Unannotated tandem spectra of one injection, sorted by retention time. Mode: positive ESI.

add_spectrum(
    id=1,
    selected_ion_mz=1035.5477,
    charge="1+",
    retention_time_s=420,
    ms2=[(135.0803, 9), (213.0861, 8), (228.1441, 28), (229.1298, 7), (325.1619, 11), (326.1447, 14), (343.1709, 23), (510.2682, 7), (527.2917, 8), (592.3173, 11), (593.2994, 18), (610.3271, 20), (901.4738, 15), (1035.5474, 100)]
)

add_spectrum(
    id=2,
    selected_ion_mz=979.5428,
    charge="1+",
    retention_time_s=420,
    ms2=[(506.2943, 2), (509.2689, 2), (649.3707, 2), (673.3858, 2), (683.4000, 3), (701.3831, 6), (719.3927, 4), (766.4445, 16), (818.4777, 2), (844.4569, 1), (862.4633, 7), (880.4779, 2), (961.5268, 12), (979.5439, 100)]
)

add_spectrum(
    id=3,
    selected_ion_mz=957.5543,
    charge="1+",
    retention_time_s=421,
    ms2=[(84.0821, 23), (134.0962, 7), (240.1465, 5), (240.1695, 25), (297.1440, 7), (370.2112, 7), (425.2754, 19), (435.2603, 5), (453.2710, 100), (566.3171, 8), (679.4001, 10), (744.4411, 5), (840.4802, 13), (957.5432, 37)]
)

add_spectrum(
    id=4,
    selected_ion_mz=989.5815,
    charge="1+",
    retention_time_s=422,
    ms2=[(134.0962, 14), (241.1305, 12), (241.1545, 31), (335.9518, 9), (370.2112, 12), (441.2678, 10), (457.3005, 23), (467.2858, 12), (485.2973, 100), (711.4287, 9), (762.4529, 18), (872.5024, 22), (971.5765, 15), (989.5682, 66)]
)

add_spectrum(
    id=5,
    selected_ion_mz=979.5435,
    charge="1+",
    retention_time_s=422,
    ms2=[(506.2940, 2), (509.2747, 2), (649.3682, 2), (673.3882, 1), (683.4036, 3), (701.3812, 6), (719.3927, 4), (747.3663, 2), (766.4443, 16), (818.4736, 2), (862.4645, 7), (880.4797, 2), (961.5303, 11), (979.5438, 100)]
)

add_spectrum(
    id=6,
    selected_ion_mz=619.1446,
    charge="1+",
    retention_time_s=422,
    ms2=[(59.0498, 10), (78.8959, 5), (84.0448, 12), (89.0600, 8), (103.0754, 16), (147.1010, 9), (181.1207, 6), (236.0915, 7), (303.1335, 17), (315.1346, 8), (508.1102, 17), (512.2205, 7), (601.1371, 11), (619.1415, 100)]
)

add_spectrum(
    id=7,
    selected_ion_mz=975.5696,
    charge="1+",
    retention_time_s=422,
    ms2=[(84.0810, 22), (134.0962, 8), (240.1694, 26), (241.1548, 8), (370.2129, 9), (425.2757, 18), (435.2603, 7), (453.2697, 100), (471.2806, 19), (566.3151, 12), (679.3984, 14), (746.0633, 6), (840.4836, 20), (957.5567, 37)]
)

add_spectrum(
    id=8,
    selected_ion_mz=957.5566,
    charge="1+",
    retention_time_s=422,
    ms2=[(84.0811, 23), (134.0961, 6), (240.1696, 23), (297.1435, 6), (370.2110, 6), (425.2757, 17), (435.2597, 5), (453.2706, 100), (566.3174, 7), (661.3931, 4), (679.3990, 9), (744.4409, 4), (840.4789, 12), (957.5457, 29)]
)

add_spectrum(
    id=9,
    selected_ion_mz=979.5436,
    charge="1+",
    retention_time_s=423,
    ms2=[(506.2932, 2), (509.2736, 2), (649.3691, 2), (683.3991, 3), (701.3809, 7), (719.3947, 4), (747.3753, 2), (748.4331, 2), (766.4443, 19), (818.4757, 2), (862.4669, 7), (880.4800, 2), (961.5274, 13), (979.5435, 100)]
)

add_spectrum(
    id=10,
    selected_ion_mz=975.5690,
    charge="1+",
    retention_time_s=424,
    ms2=[(84.0812, 24), (134.0960, 10), (240.1699, 21), (297.1453, 6), (370.2101, 8), (425.2756, 15), (435.2577, 6), (453.2700, 100), (471.2793, 7), (566.3165, 8), (679.3999, 8), (744.4379, 8), (840.4848, 17), (957.5425, 50)]
)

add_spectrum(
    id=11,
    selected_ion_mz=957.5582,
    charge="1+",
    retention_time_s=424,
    ms2=[(84.0811, 21), (134.0962, 6), (240.1695, 22), (297.1436, 5), (370.2115, 6), (425.2750, 17), (435.2596, 5), (453.2703, 100), (566.3154, 7), (679.3986, 9), (744.4442, 3), (840.4808, 11), (939.5443, 4), (957.5477, 27)]
)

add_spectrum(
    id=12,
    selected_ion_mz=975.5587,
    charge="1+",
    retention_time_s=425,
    ms2=[(84.0812, 15), (240.1693, 12), (241.1293, 7), (258.1505, 9), (370.2123, 8), (425.2746, 7), (453.2720, 43), (471.2651, 9), (679.4016, 13), (744.4431, 36), (762.4471, 12), (840.4763, 20), (957.5415, 100), (975.5516, 26)]
)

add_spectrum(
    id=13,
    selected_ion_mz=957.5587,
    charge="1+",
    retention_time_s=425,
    ms2=[(84.0811, 22), (134.0961, 5), (240.1695, 23), (297.1434, 6), (370.2113, 5), (425.2750, 17), (435.2587, 5), (453.2703, 100), (566.3167, 6), (661.3892, 3), (679.3995, 9), (840.4803, 12), (939.5503, 4), (957.5457, 28)]
)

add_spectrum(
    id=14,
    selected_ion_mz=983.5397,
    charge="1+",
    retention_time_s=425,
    ms2=[(119.9590, 4), (493.9405, 4), (673.9923, 5), (705.3788, 7), (722.3193, 4), (752.4308, 9), (770.4378, 16), (820.6801, 5), (866.4539, 6), (906.3696, 5), (965.2173, 5), (965.5317, 33), (975.0221, 5), (983.5405, 100)]
)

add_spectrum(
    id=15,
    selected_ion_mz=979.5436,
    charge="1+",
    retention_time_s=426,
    ms2=[(460.2906, 1), (506.2948, 2), (509.2775, 1), (649.3690, 3), (683.4028, 3), (701.3828, 6), (719.3905, 4), (747.2659, 2), (766.4465, 20), (818.4784, 2), (862.4653, 7), (880.4689, 2), (961.5323, 13), (979.5446, 100)]
)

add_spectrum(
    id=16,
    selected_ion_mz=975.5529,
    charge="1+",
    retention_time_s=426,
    ms2=[(134.0962, 5), (241.1286, 11), (241.1540, 5), (258.1507, 13), (370.2114, 8), (453.2711, 5), (471.2565, 12), (627.3679, 8), (679.3977, 9), (744.4411, 50), (762.4481, 14), (840.4735, 16), (957.5443, 100), (975.5485, 31)]
)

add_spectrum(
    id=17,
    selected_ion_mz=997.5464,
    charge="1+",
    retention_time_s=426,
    ms2=[(335.9128, 2), (554.6613, 2), (667.3765, 3), (683.4084, 2), (719.3802, 4), (737.3968, 2), (766.4403, 4), (784.4513, 16), (862.4642, 2), (880.4680, 6), (935.4973, 3), (953.5126, 2), (979.5396, 23), (997.5458, 100)]
)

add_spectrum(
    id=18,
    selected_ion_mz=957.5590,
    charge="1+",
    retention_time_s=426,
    ms2=[(84.0811, 22), (134.0961, 7), (240.1694, 25), (297.1431, 5), (370.2116, 6), (425.2751, 20), (435.2585, 6), (453.2705, 100), (566.3160, 7), (661.3926, 4), (679.4006, 10), (744.4452, 6), (840.4791, 12), (957.5469, 32)]
)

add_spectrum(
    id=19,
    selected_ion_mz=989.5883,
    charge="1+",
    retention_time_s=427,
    ms2=[(74.0603, 5), (119.0810, 4), (213.1221, 4), (258.1476, 5), (380.2029, 4), (485.2951, 13), (575.3527, 4), (747.3896, 4), (758.4797, 27), (776.4880, 36), (854.4951, 5), (872.5029, 10), (971.5765, 80), (989.5906, 100)]
)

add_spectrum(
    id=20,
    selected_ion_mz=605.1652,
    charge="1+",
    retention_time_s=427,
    ms2=[(196.0528, 10), (297.1007, 7), (298.0991, 6), (355.1207, 8), (374.0768, 17), (414.0697, 7), (476.1239, 100), (504.1165, 10), (516.1200, 9), (533.1466, 20), (559.1595, 16), (577.1691, 41), (587.1573, 29), (605.1680, 26)]
)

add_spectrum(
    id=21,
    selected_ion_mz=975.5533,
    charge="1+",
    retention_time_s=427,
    ms2=[(84.0811, 6), (241.1286, 8), (241.1539, 7), (258.1490, 14), (370.2066, 5), (443.2874, 8), (471.2804, 14), (627.3778, 10), (679.4006, 16), (744.4467, 41), (762.4485, 11), (840.4785, 20), (957.5510, 100), (975.5501, 23)]
)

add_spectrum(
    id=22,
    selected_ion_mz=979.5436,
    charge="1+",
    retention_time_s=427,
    ms2=[(506.2972, 1), (509.2703, 2), (673.3853, 2), (683.4094, 4), (701.3801, 6), (719.3930, 4), (747.2172, 3), (748.4410, 2), (766.4426, 17), (818.4760, 1), (862.4670, 7), (880.4819, 2), (961.5411, 15), (979.5447, 100)]
)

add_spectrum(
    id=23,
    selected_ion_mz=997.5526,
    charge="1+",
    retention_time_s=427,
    ms2=[(506.2984, 2), (524.3027, 1), (667.3777, 3), (701.3814, 2), (719.3934, 6), (737.4023, 2), (740.4247, 2), (766.4445, 7), (784.4545, 20), (862.4664, 1), (880.4730, 5), (898.4846, 2), (979.5427, 25), (997.5521, 100)]
)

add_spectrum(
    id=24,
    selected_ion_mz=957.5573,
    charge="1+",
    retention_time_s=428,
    ms2=[(84.0811, 24), (134.0963, 9), (214.1065, 5), (240.1694, 25), (297.1440, 6), (370.2112, 9), (425.2757, 18), (435.2623, 5), (453.2711, 100), (566.3187, 9), (679.3993, 13), (744.4455, 10), (840.4780, 14), (957.5436, 53)]
)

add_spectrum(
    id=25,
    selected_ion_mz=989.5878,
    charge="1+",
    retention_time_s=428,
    ms2=[(105.9429, 4), (123.9877, 4), (138.8725, 4), (168.0228, 4), (242.1068, 4), (247.2337, 4), (294.2580, 5), (485.2955, 9), (747.3547, 5), (758.4767, 25), (776.4946, 28), (971.5778, 61), (989.5890, 100)]
)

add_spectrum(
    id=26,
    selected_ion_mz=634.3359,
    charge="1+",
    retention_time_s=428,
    ms2=[(55.0549, 1), (83.0859, 9), (100.1123, 100), (197.0737, 2), (223.0893, 2), (251.0842, 2), (372.0830, 1), (406.1894, 7), (434.1855, 5), (463.2114, 4), (489.2276, 2), (507.2350, 7), (517.2214, 21), (535.2325, 12)]
)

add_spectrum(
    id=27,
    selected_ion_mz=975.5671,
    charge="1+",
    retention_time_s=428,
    ms2=[(84.0811, 8), (241.1533, 11), (258.1481, 15), (393.2495, 7), (443.2848, 11), (471.2807, 21), (583.3418, 8), (627.3836, 13), (661.3942, 6), (679.3994, 25), (744.4619, 31), (840.4831, 27), (957.5594, 100), (975.5607, 8)]
)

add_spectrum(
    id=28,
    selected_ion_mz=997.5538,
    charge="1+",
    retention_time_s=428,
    ms2=[(667.3801, 3), (701.3796, 2), (719.3896, 6), (740.4274, 2), (747.2666, 2), (747.3846, 2), (766.4459, 5), (784.4537, 18), (862.4653, 2), (880.4784, 6), (903.3782, 1), (961.5294, 2), (979.5431, 29), (997.5548, 100)]
)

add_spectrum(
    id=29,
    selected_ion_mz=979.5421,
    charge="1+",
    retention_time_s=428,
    ms2=[(118.8684, 3), (239.9006, 3), (405.6602, 3), (561.5983, 3), (586.2842, 2), (600.5291, 3), (701.3812, 5), (719.3938, 5), (766.4452, 19), (818.4806, 4), (862.4650, 9), (893.7741, 3), (961.5406, 15), (979.5430, 100)]
)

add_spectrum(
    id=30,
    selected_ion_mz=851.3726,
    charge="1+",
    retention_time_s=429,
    ms2=[(197.0740, 8), (223.0887, 9), (251.0834, 8), (299.1377, 6), (380.1735, 6), (406.1912, 34), (434.1850, 26), (463.2115, 21), (489.2260, 12), (507.2352, 23), (517.2212, 100), (535.2330, 40), (670.4360, 6), (746.1078, 8)]
)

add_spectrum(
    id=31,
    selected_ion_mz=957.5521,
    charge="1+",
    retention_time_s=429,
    ms2=[(84.0811, 21), (134.0960, 12), (143.1176, 10), (226.1542, 9), (240.1446, 11), (240.1699, 23), (297.1440, 11), (370.2111, 14), (425.2768, 18), (453.2721, 100), (679.3945, 12), (744.4377, 13), (840.4758, 19), (957.5402, 84)]
)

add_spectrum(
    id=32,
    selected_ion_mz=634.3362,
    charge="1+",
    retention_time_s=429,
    ms2=[(83.0859, 8), (100.1123, 100), (289.1540, 7), (290.1570, 6), (299.1374, 6), (300.1421, 7), (317.1480, 15), (318.1516, 17), (406.1902, 7), (463.2101, 6), (489.2294, 3), (507.2368, 5), (517.2225, 24), (535.2296, 12)]
)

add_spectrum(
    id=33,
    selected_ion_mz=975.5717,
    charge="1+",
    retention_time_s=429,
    ms2=[(84.0812, 6), (134.0961, 6), (241.1286, 5), (241.1544, 7), (258.1490, 10), (370.2110, 5), (443.2861, 6), (453.2421, 10), (471.2801, 14), (627.3804, 9), (679.4001, 12), (744.4555, 19), (840.4773, 19), (957.5517, 100)]
)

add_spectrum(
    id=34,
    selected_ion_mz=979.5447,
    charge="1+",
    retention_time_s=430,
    ms2=[(163.9408, 5), (221.2599, 6), (231.0691, 6), (335.9227, 11), (335.9561, 7), (411.1068, 6), (426.7515, 7), (548.8805, 6), (549.1226, 6), (670.4258, 9), (745.9946, 10), (766.4437, 8), (961.5280, 16), (979.5435, 100)]
)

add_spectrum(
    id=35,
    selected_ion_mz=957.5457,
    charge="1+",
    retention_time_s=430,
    ms2=[(84.0812, 17), (134.0961, 18), (143.1175, 20), (223.1182, 12), (226.1548, 19), (240.1446, 15), (240.1700, 15), (370.2114, 21), (425.2776, 12), (453.2714, 74), (679.3918, 10), (744.4356, 21), (840.4647, 22), (957.5405, 100)]
)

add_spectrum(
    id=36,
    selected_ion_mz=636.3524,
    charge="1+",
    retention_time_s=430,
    ms2=[(85.0481, 5), (87.0935, 5), (100.1123, 48), (168.9622, 5), (191.9888, 5), (219.0802, 5), (325.2011, 5), (408.2061, 36), (436.2014, 14), (465.2247, 15), (491.2425, 7), (509.2524, 20), (519.2360, 39), (537.2466, 100)]
)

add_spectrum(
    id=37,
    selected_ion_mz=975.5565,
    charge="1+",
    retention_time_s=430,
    ms2=[(84.0812, 6), (134.0960, 4), (241.1287, 6), (258.1485, 8), (370.2110, 5), (471.2758, 11), (627.3770, 3), (661.3923, 3), (679.3979, 10), (697.3860, 3), (744.4460, 11), (840.4771, 18), (957.5467, 100), (975.5520, 26)]
)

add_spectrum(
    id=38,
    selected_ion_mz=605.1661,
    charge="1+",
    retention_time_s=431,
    ms2=[(196.0531, 8), (244.0555, 8), (297.1011, 8), (335.9006, 8), (335.9344, 10), (374.0747, 11), (476.1230, 100), (504.1174, 9), (532.1472, 8), (533.1432, 10), (559.1602, 11), (577.1689, 34), (587.1561, 25), (605.1650, 36)]
)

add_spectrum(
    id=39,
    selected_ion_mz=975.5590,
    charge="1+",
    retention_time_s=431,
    ms2=[(84.0812, 5), (241.1299, 4), (241.1535, 4), (258.1484, 11), (370.2124, 6), (443.2859, 4), (453.2413, 5), (471.2821, 15), (583.3459, 4), (679.4002, 12), (744.4475, 13), (840.4769, 21), (957.5510, 100), (975.5590, 18)]
)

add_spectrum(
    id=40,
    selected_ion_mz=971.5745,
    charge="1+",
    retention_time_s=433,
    ms2=[(84.0812, 38), (134.0963, 13), (240.1697, 29), (311.1598, 9), (335.9399, 13), (335.9749, 11), (439.2883, 17), (453.2710, 52), (467.2868, 100), (693.4153, 10), (746.1290, 9), (854.4938, 11), (953.5621, 16), (971.5637, 54)]
)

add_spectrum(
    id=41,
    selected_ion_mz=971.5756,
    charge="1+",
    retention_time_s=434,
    ms2=[(84.0812, 29), (134.0964, 11), (240.1477, 9), (240.1697, 30), (335.9281, 11), (335.9665, 13), (370.2136, 10), (425.2732, 10), (439.2888, 12), (453.2707, 41), (467.2872, 100), (746.1077, 10), (854.4935, 11), (971.5626, 44)]
)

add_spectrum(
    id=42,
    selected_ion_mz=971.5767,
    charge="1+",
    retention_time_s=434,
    ms2=[(84.0812, 31), (134.0961, 12), (240.1698, 33), (303.8199, 7), (439.2893, 20), (449.2735, 9), (453.2710, 56), (467.2852, 100), (566.3242, 7), (677.4688, 7), (693.4218, 14), (854.5009, 11), (953.5511, 8), (971.5719, 40)]
)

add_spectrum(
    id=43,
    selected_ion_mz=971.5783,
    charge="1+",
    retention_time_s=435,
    ms2=[(84.0812, 26), (134.0966, 11), (232.2453, 6), (240.1700, 28), (335.8586, 9), (335.8947, 19), (424.9563, 9), (439.2904, 11), (453.2715, 49), (467.2851, 100), (693.4119, 9), (899.0229, 7), (953.5527, 10), (971.5680, 37)]
)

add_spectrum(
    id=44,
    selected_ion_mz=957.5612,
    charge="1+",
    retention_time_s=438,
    ms2=[(84.0811, 23), (134.0961, 17), (143.1178, 18), (226.1545, 20), (240.1694, 19), (258.1489, 16), (370.2115, 16), (425.2747, 16), (435.2590, 7), (453.2712, 68), (661.3908, 24), (726.4433, 15), (822.4724, 23), (939.5453, 100)]
)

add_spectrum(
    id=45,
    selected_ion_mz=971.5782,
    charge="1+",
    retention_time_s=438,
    ms2=[(84.0810, 42), (134.0963, 15), (240.1700, 31), (335.9478, 13), (370.2130, 16), (439.2897, 25), (453.2738, 31), (467.2863, 100), (580.3309, 13), (693.4186, 14), (746.1641, 10), (854.4897, 24), (953.5539, 27), (971.5756, 78)]
)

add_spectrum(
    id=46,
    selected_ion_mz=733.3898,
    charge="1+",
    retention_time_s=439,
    ms2=[(86.0968, 11), (134.0961, 67), (136.0753, 9), (153.1387, 9), (181.1330, 41), (209.1279, 80), (258.1477, 23), (259.1075, 9), (327.1688, 11), (344.1960, 29), (362.2053, 9), (370.2119, 100), (372.1897, 19), (533.2746, 9)]
)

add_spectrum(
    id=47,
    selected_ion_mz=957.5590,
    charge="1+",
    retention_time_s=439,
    ms2=[(84.0822, 18), (134.0961, 13), (240.1693, 14), (258.1481, 17), (370.2114, 13), (425.2755, 16), (453.2711, 46), (565.3323, 7), (661.3902, 21), (726.4442, 20), (744.4500, 6), (822.4705, 22), (939.5450, 100), (957.5471, 26)]
)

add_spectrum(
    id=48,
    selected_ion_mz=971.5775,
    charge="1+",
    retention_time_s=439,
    ms2=[(84.0811, 27), (134.0964, 10), (240.1703, 19), (297.1445, 8), (370.2130, 10), (439.2892, 14), (449.2725, 5), (467.2864, 79), (693.4207, 10), (740.4722, 6), (758.4730, 8), (854.5041, 12), (953.5681, 61), (971.5770, 100)]
)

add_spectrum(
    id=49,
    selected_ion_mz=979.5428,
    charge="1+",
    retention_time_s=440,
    ms2=[(649.3660, 2), (683.3829, 3), (701.3756, 4), (719.3958, 2), (747.3985, 3), (748.4338, 5), (766.4463, 15), (788.1016, 1), (844.4539, 2), (845.4004, 2), (862.4695, 6), (943.5199, 2), (961.5294, 31), (979.5424, 100)]
)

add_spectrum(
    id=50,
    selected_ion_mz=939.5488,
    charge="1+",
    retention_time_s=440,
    ms2=[(84.0811, 23), (240.1694, 13), (258.1483, 26), (297.1442, 6), (370.2108, 8), (425.2758, 17), (448.2910, 6), (453.2705, 31), (565.3284, 7), (609.3717, 7), (661.3915, 20), (726.4455, 23), (822.4711, 23), (939.5440, 100)]
)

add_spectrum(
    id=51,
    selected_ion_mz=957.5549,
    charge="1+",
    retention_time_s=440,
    ms2=[(84.0811, 14), (134.0962, 6), (209.1281, 5), (240.1693, 12), (258.1481, 15), (370.2112, 9), (425.2761, 11), (453.2711, 34), (565.3320, 5), (661.3882, 15), (726.4492, 20), (822.4723, 15), (939.5460, 100), (957.5414, 19)]
)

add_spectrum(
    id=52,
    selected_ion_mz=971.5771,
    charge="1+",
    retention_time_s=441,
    ms2=[(84.0811, 29), (134.0965, 9), (240.1698, 22), (297.1425, 6), (370.2115, 10), (439.2888, 19), (449.2713, 7), (467.2855, 91), (580.3323, 10), (744.4392, 9), (758.4763, 12), (854.4960, 15), (953.5689, 47), (971.5752, 100)]
)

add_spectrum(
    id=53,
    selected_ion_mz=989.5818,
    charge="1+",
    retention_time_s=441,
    ms2=[(241.1310, 5), (241.1540, 11), (258.1492, 14), (457.3008, 10), (485.2983, 18), (597.3591, 7), (627.3776, 10), (649.3896, 4), (664.4504, 5), (693.4157, 16), (744.4562, 31), (854.4993, 24), (971.5736, 100), (989.5704, 7)]
)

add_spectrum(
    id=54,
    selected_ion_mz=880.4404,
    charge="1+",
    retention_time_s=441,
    ms2=[(69.9849, 5), (82.9013, 7), (119.0097, 5), (331.9674, 7), (335.9724, 7), (404.8767, 6), (407.1898, 6), (602.2782, 11), (620.2822, 11), (649.3309, 7), (667.3379, 30), (746.1080, 11), (763.3603, 10), (880.4405, 100)]
)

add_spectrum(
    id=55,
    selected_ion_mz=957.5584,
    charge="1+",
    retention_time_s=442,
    ms2=[(84.0811, 21), (134.0958, 13), (223.1423, 8), (240.1698, 13), (258.1486, 14), (370.2088, 12), (425.2732, 12), (453.2694, 40), (661.3876, 13), (726.4443, 17), (822.4680, 16), (918.6390, 8), (939.5469, 100), (957.5443, 22)]
)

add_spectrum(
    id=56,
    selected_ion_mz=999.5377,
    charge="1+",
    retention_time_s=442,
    ms2=[(134.0961, 46), (136.0753, 16), (181.1332, 4), (209.1277, 7), (237.1229, 3), (279.1707, 3), (297.1435, 3), (315.1537, 8), (370.2115, 100), (432.2125, 4), (460.2066, 8), (478.2160, 9), (591.2653, 3), (865.4324, 6)]
)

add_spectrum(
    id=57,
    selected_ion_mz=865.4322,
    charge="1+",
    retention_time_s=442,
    ms2=[(74.0605, 17), (134.0962, 59), (136.0754, 100), (180.1014, 14), (181.1329, 9), (237.1227, 17), (258.1485, 14), (297.1437, 19), (315.1539, 45), (432.2119, 28), (450.2214, 12), (460.2069, 35), (478.2173, 33), (591.2665, 13)]
)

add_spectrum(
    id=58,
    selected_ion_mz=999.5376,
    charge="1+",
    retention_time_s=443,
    ms2=[(134.0961, 43), (136.0754, 16), (181.1328, 4), (209.1279, 5), (237.1225, 2), (279.1693, 4), (297.1437, 3), (315.1540, 7), (370.2114, 100), (432.2115, 4), (460.2062, 7), (478.2175, 7), (591.2659, 3), (865.4305, 6)]
)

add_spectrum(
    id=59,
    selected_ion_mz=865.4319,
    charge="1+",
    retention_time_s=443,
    ms2=[(74.0605, 14), (134.0962, 61), (136.0754, 100), (180.1015, 19), (237.1226, 17), (258.1483, 14), (297.1437, 21), (315.1542, 48), (370.2117, 10), (432.2117, 32), (450.2216, 11), (460.2067, 39), (478.2175, 38), (591.2642, 15)]
)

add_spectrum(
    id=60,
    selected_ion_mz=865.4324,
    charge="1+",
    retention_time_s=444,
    ms2=[(74.0604, 19), (134.0963, 63), (136.0754, 100), (180.1010, 13), (237.1228, 15), (258.1476, 13), (297.1439, 25), (315.1540, 44), (370.2134, 10), (432.2130, 28), (450.2205, 15), (460.2069, 33), (478.2157, 43), (591.2656, 19)]
)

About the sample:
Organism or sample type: Microcystis aeruginosa
Instrument: Orbitrap Fusion
Study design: Cobalamin chemotyping of cyanobacterial cultures: Microcystis aeruginosa strains PCC7806 and PCC9806 are analysed for cobalamin (vitamin B12) and related corrinoids. Spirulina and a vitamin B12 standard are included for comparison.
This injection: material: cyanobacterial culture; strain: PCC7806
Title: Microcystis cobalamin chemotyping
